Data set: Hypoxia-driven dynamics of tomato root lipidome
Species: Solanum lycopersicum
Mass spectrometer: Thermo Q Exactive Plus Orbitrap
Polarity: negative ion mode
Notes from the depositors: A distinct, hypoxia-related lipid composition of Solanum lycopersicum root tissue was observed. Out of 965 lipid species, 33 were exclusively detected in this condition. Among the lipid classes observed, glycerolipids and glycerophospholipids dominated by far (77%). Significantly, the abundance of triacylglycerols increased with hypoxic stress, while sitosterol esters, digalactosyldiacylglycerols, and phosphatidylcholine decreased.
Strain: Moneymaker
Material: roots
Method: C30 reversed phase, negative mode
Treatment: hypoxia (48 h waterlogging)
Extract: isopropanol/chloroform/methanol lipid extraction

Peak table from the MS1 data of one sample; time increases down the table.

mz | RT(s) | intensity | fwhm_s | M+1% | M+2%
333.8560 | 1773 | 1.2e5 | 120 | - | -
396.8911 | 1774 | 6.4e4 | 61 | - | -
112.9802 | 1775 | 2.3e5 | 52 | - | -
334.8548 | 1775 | 1.2e5 | 167 | - | -
116.9195 | 1777 | 2.6e5 | 78 | - | -
330.8571 | 1777 | 9.9e4 | 176 | - | -
136.8904 | 1778 | 2.3e5 | 524 | - | -
336.8556 | 1778 | 1.7e5 | 112 | - | -
338.8577 | 1779 | 6.3e4 | 156 | - | -
865.8376 | 1781 | 5.2e4 | 5 | - | -
287.8662 | 1783 | 3.8e5 | 608 | - | -
112.9802 | 1786 | 2.1e5 | 14 | - | -
332.8550 | 1787 | 6.9e4 | 110 | - | -
434.3722 | 1791 | 6.8e4 | 136 | - | -
194.8531 | 1791 | 5.3e4 | 135 | - | -
212.8454 | 1793 | 9.6e4 | 49 | - | -
158.9899 | 1796 | 7.8e4 | 77 | - | -
335.8561 | 1798 | 7.3e4 | 167 | - | -
150.8885 | 1799 | 8.9e4 | 98 | - | -
288.8650 | 1801 | 3.8e5 | 596 | - | -
112.9802 | 1806 | 2.2e5 | 31 | - | -
113.0227 | 1807 | 2.4e5 | 15 | - | -
176.8582 | 1807 | 1.1e5 | 100 | - | -
196.8539 | 1809 | 6.1e4 | 122 | - | -
112.9455 | 1812 | 1.7e5 | 8 | - | -
119.9456 | 1815 | 5.5e4 | 128 | - | -
112.9802 | 1816 | 2.1e5 | 20 | - | -
113.0234 | 1816 | 2.0e5 | 5 | - | -
177.8591 | 1816 | 1.5e5 | 135 | - | -
213.8466 | 1816 | 1.4e5 | 131 | - | -
174.8601 | 1816 | 1.4e5 | 145 | - | -
100.9447 | 1816 | 9.5e4 | 119 | - | -
179.8594 | 1816 | 8.3e4 | 118 | - | -
139.0059 | 1816 | 6.5e4 | 597 | - | -
178.8582 | 1818 | 1.4e5 | 161 | - | -
181.8367 | 1819 | 1.3e5 | 97 | - | -
180.8587 | 1820 | 2.0e5 | 162 | - | -
112.9451 | 1820 | 1.9e5 | 7 | - | -
182.8606 | 1822 | 9.1e4 | 109 | - | -
211.8502 | 1823 | 3.2e5 | 165 | - | -
113.0222 | 1823 | 1.8e5 | 7 | - | -
165.0183 | 1826 | 7.9e4 | 209 | - | -
196.8106 | 1826 | 5.2e4 | 51 | - | -
138.0184 | 1828 | 1.8e5 | 233 | - | -
162.8380 | 1828 | 5.8e4 | 90 | - | -
214.8510 | 1829 | 4.1e5 | 159 | - | -
214.8459 | 1829 | 3.2e5 | 153 | - | -
113.0230 | 1829 | 2.4e5 | 15 | - | -
179.8396 | 1829 | 1.5e5 | 78 | - | -
211.8457 | 1829 | 1.2e5 | 84 | - | -
182.8559 | 1829 | 8.0e4 | 109 | - | -
121.0282 | 1830 | 1.6e5 | 398 | - | -
319.8172 | 1830 | 1.5e5 | 134 | - | -
367.9065 | 1830 | 7.0e4 | 139 | - | -
216.8480 | 1833 | 1.4e5 | 154 | - | -
241.7577 | 1833 | 9.2e4 | 80 | - | -
112.9802 | 1835 | 2.3e5 | 24 | - | -
243.7551 | 1837 | 5.8e4 | 96 | - | -
160.8409 | 1839 | 6.4e4 | 84 | - | -
201.8014 | 1840 | 2.0e5 | 77 | - | -
323.8112 | 1845 | 6.2e4 | 87 | - | -
256.8749 | 1849 | 5.9e4 | 366 | - | -
275.8242 | 1853 | 2.5e5 | 119 | - | -
321.8142 | 1853 | 1.5e5 | 133 | - | -
150.8884 | 1853 | 5.8e4 | 27 | - | -
239.7601 | 1853 | 5.6e4 | 61 | - | -
112.9803 | 1854 | 2.6e5 | 40 | - | -
273.8273 | 1854 | 2.6e5 | 147 | - | -
193.8149 | 1854 | 1.1e5 | 73 | - | -
113.0230 | 1855 | 2.5e5 | 12 | - | -
299.9191 | 1860 | 1.6e5 | 238 | - | -
137.0232 | 1860 | 9.3e4 | 676 | - | -
103.0386 | 1862 | 1.8e5 | 417 | - | -
121.0282 | 1865 | 1.6e5 | 468 | - | -
162.0186 | 1866 | 1.0e5 | 781 | - | -
277.8213 | 1869 | 8.4e4 | 105 | - | -
112.9803 | 1871 | 2.5e5 | 57 | - | -
113.0235 | 1871 | 2.2e5 | 10 | - | -
232.9864 | 1880 | 1.4e5 | 308 | - | -
323.0473 | 1880 | 5.9e4 | 316 | - | -
292.8679 | 1881 | 2.5e5 | 566 | - | -
194.0816 | 1881 | 1.8e5 | 839 | - | -
286.8654 | 1883 | 2.3e5 | 600 | - | -
113.0225 | 1884 | 2.5e5 | 12 | - | -
212.8454 | 1884 | 9.4e4 | 39 | - | -
112.9452 | 1891 | 2.1e5 | 37 | - | -
113.0236 | 1893 | 2.3e5 | 4 | - | -
112.9803 | 1896 | 2.1e5 | 19 | - | -
255.8761 | 1896 | 6.0e4 | 293 | - | -
112.9463 | 1901 | 1.9e5 | 10 | - | -
284.8671 | 1903 | 3.4e5 | 613 | - | -
252.8770 | 1903 | 5.9e4 | 318 | - | -
113.0228 | 1905 | 2.4e5 | 8 | - | -
122.0234 | 1905 | 6.6e4 | 425 | - | -
258.8757 | 1906 | 8.9e4 | 384 | - | -
215.0093 | 1906 | 6.8e4 | 666 | - | -
289.8664 | 1908 | 2.4e5 | 585 | - | -
112.9461 | 1917 | 2.2e5 | 12 | - | -
112.9801 | 1919 | 2.5e5 | 22 | - | -
117.9350 | 1922 | 3.7e5 | 301 | - | -
